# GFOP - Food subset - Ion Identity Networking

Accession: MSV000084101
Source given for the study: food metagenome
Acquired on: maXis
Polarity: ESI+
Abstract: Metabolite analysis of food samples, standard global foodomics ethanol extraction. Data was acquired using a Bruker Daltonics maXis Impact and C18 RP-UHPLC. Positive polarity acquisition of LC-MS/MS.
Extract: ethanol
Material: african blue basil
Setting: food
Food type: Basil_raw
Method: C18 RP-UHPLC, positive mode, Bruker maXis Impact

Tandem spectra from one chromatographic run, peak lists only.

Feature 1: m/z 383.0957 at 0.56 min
strong (>30%): 383.096
medium (5-30%): 185.043 221.045 337.090 339.066

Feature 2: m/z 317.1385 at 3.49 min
strong (>30%): 149.060
medium (5-30%): 105.033 137.059 150.061 151.073 195.080 211.074
weak (<5%): 221.057 239.069 271.095

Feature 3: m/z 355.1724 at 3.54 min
strong (>30%): 355.174
medium (5-30%): 203.051 353.154
weak (<5%): 159.000 177.008

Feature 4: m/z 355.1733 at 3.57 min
strong (>30%): 355.174
medium (5-30%): 353.159
weak (<5%): 109.103 116.989 159.001 177.006 237.031 251.095 287.121 327.076

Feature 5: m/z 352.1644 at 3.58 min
strong (>30%): 107.087 158.996 177.009 269.108
medium (5-30%): 91.053 93.073 98.976 134.998 201.040 251.095

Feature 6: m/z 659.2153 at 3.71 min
strong (>30%): 317.121 365.085 383.096 659.216
medium (5-30%): 315.106 318.125 338.092 366.089 384.098 657.202

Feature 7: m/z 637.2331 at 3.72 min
strong (>30%): 181.050 343.103
medium (5-30%): 127.039 182.054 199.059 325.095 344.103

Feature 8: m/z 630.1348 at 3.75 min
strong (>30%): 303.049 331.101 377.019 395.029
medium (5-30%): 219.019 304.053 325.033 334.062 419.029 487.083

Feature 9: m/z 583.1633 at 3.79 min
strong (>30%): 287.055 583.164
medium (5-30%): 288.059 335.109 377.120 421.111 539.173 540.176

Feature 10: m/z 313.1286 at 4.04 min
strong (>30%): 149.059
medium (5-30%): 105.033 139.076 150.063 163.041 255.066
weak (<5%): 192.077

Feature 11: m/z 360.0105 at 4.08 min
strong (>30%): 163.038
medium (5-30%): 105.034 135.044 139.039 145.026 159.043 162.029 164.041 187.041 191.033

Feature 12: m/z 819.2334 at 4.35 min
strong (>30%): 421.110
medium (5-30%): 377.124 422.115 445.203

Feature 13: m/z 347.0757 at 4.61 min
strong (>30%): 317.028 347.076
medium (5-30%): 163.037 314.044 318.032 332.051
weak (<5%): 333.058

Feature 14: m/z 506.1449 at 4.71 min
strong (>30%): 285.063 465.107
medium (5-30%): 163.039 228.064 256.062 257.068 286.066 298.107 466.112 506.140

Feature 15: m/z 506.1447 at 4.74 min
strong (>30%): 285.064 465.108
medium (5-30%): 163.041 228.067 256.063 257.069 286.068 298.109 466.109 506.149

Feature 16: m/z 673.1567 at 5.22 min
strong (>30%): 163.038
medium (5-30%): 145.027 164.044 285.079 313.071 493.112
weak (<5%): 295.062

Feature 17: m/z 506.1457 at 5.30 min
strong (>30%): 163.039 255.089
medium (5-30%): 135.044 145.028 148.077 164.038 254.083 289.056 298.109 344.111

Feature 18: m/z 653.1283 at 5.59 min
strong (>30%): 312.063 337.104
medium (5-30%): 163.039 294.052 295.060 297.078 338.109 473.085 491.098 492.107

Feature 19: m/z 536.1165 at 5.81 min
strong (>30%): 315.050 345.097 437.077
medium (5-30%): 170.028 312.069 323.056 330.072 346.101 419.067 438.080

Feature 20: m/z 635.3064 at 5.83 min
strong (>30%): 275.200
medium (5-30%): 127.038 257.189 273.180 276.205 293.212 383.221 401.231 419.246 437.254

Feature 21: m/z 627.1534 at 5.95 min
strong (>30%): 163.039 624.034
medium (5-30%): 161.058 164.042 268.075 295.061 421.090 447.111 623.030 625.040

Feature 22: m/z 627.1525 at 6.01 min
strong (>30%): 163.039 624.034
medium (5-30%): 295.052 312.065 429.103 447.109 542.015 623.027 625.038
weak (<5%): 313.069

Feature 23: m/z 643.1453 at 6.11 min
strong (>30%): 329.065 330.071 331.081 643.143
medium (5-30%): 163.040 332.083 481.114
weak (<5%): 301.073 312.064 463.107

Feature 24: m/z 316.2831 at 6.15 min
strong (>30%): 149.060
medium (5-30%): 105.035 106.035 150.063

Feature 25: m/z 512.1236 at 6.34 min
strong (>30%): 329.103 421.083
medium (5-30%): 268.072 296.068 297.076 314.082 330.105 360.052 403.070 422.086

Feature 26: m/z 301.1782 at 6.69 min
strong (>30%): 256.073 299.091
medium (5-30%): 284.070 285.070
weak (<5%): 257.079

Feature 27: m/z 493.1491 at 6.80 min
strong (>30%): 329.065 493.151
medium (5-30%): 197.010 286.049 301.068 316.056 330.070 331.082
weak (<5%): 315.085 355.084

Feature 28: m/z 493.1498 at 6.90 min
strong (>30%): 329.066
medium (5-30%): 301.071 330.069 331.078 493.150

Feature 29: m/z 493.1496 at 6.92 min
strong (>30%): 329.067
medium (5-30%): 286.048 301.071 330.069 331.078 493.149
weak (<5%): 169.015

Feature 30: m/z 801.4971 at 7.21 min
strong (>30%): 801.498
weak (<5%): 277.212

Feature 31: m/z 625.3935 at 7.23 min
strong (>30%): 622.029 625.393
medium (5-30%): 540.006 623.032
weak (<5%): 477.990 558.016

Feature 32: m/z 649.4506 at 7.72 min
strong (>30%): 649.452
medium (5-30%): 337.106
weak (<5%): 338.112

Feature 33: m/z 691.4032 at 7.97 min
strong (>30%): 691.402
medium (5-30%): 413.178 519.291
weak (<5%): 337.102 376.242 414.177 520.295

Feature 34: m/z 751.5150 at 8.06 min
strong (>30%): 751.519
weak (<5%): 247.205 313.266 493.392 577.509

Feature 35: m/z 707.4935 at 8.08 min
strong (>30%): 707.493
weak (<5%): 291.226

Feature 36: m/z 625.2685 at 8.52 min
strong (>30%): 622.029
medium (5-30%): 540.006 558.016 623.031
weak (<5%): 477.988

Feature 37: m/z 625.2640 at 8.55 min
strong (>30%): 622.029
medium (5-30%): 540.006 623.032

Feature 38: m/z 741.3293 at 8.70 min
strong (>30%): 741.329
medium (5-30%): 681.309
weak (<5%): 426.323 605.286 739.325

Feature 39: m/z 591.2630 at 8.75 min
strong (>30%): 591.260
medium (5-30%): 531.238 532.242 533.252 589.245
weak (<5%): 487.253 529.226 531.199

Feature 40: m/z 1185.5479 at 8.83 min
strong (>30%): 593.276 594.282
medium (5-30%): 590.255 591.260 592.265 595.282
weak (<5%): 589.240

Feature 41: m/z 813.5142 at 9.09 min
strong (>30%): 813.511
medium (5-30%): 519.296 535.287
weak (<5%): 184.072 317.210 335.259 631.563 685.614 687.621 688.619

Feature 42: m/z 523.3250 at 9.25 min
strong (>30%): 463.305 523.322
medium (5-30%): 159.068 265.256 270.316 365.267 381.300 403.281 404.288 464.304

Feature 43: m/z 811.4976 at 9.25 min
strong (>30%): 811.499
medium (5-30%): 184.074 519.289 520.286 629.548 631.557 685.615 686.617 687.624 688.628

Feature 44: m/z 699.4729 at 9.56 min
strong (>30%): 699.479
medium (5-30%): 384.328 573.483 575.507 576.499 577.521 665.598
weak (<5%): 401.355 602.527

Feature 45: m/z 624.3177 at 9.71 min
strong (>30%): 621.308 622.311
medium (5-30%): 561.287 562.290 622.029

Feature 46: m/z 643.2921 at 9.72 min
strong (>30%): 643.291
medium (5-30%): 640.405 640.906
weak (<5%): 515.374 516.373 517.387 519.358 519.396 641.383 641.419

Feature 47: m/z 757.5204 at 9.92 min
strong (>30%): 184.074 757.519
medium (5-30%): 629.433 631.570 632.566 755.449
weak (<5%): 185.082 447.293 630.430 754.552

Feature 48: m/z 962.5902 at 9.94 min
strong (>30%): 962.589
medium (5-30%): 681.343
weak (<5%): 335.256 337.269 682.346 683.356 684.365 799.531 833.461

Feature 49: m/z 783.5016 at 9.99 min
strong (>30%): 184.074 783.502
medium (5-30%): 185.075 505.278 519.288 520.304 657.582 659.601
weak (<5%): 600.512 658.591

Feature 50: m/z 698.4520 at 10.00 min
strong (>30%): 262.253 698.450
medium (5-30%): 250.253 263.257 280.263 516.480 517.484 518.494 534.488 696.538

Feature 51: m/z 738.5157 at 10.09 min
strong (>30%): 597.488 598.491
medium (5-30%): 121.101 263.235 599.494

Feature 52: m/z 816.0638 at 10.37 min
strong (>30%): 816.063
medium (5-30%): 337.112 673.613 688.623 812.542 813.546 814.551
weak (<5%): 632.571 686.608 687.622

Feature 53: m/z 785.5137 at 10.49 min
strong (>30%): 785.513
medium (5-30%): 184.074 657.579 659.597
weak (<5%): 87.045 591.370 658.590 660.599 707.449 763.020

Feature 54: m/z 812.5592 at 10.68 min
strong (>30%): 685.610 686.619 687.624
medium (5-30%): 423.378 519.301 591.377 631.574 688.617 810.608

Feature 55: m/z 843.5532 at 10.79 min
strong (>30%): 843.555
weak (<5%): 87.045 200.119 417.249 475.284 533.334 591.371 765.497 775.532 821.057

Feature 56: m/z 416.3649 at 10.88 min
strong (>30%): 151.076
medium (5-30%): 150.068 152.080 177.092 191.107 416.365

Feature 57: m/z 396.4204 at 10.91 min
strong (>30%): 396.421
medium (5-30%): 144.138

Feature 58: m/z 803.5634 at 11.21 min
strong (>30%): 803.565
medium (5-30%): 521.307
weak (<5%): 519.311 522.314 523.323 524.318 525.334 637.479 638.488 800.478

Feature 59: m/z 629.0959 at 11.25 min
strong (>30%): 629.091
medium (5-30%): 360.325 389.255 614.527
weak (<5%): 318.319 447.296 626.311

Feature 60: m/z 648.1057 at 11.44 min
strong (>30%): 337.104 648.103
medium (5-30%): 338.109
weak (<5%): 563.372
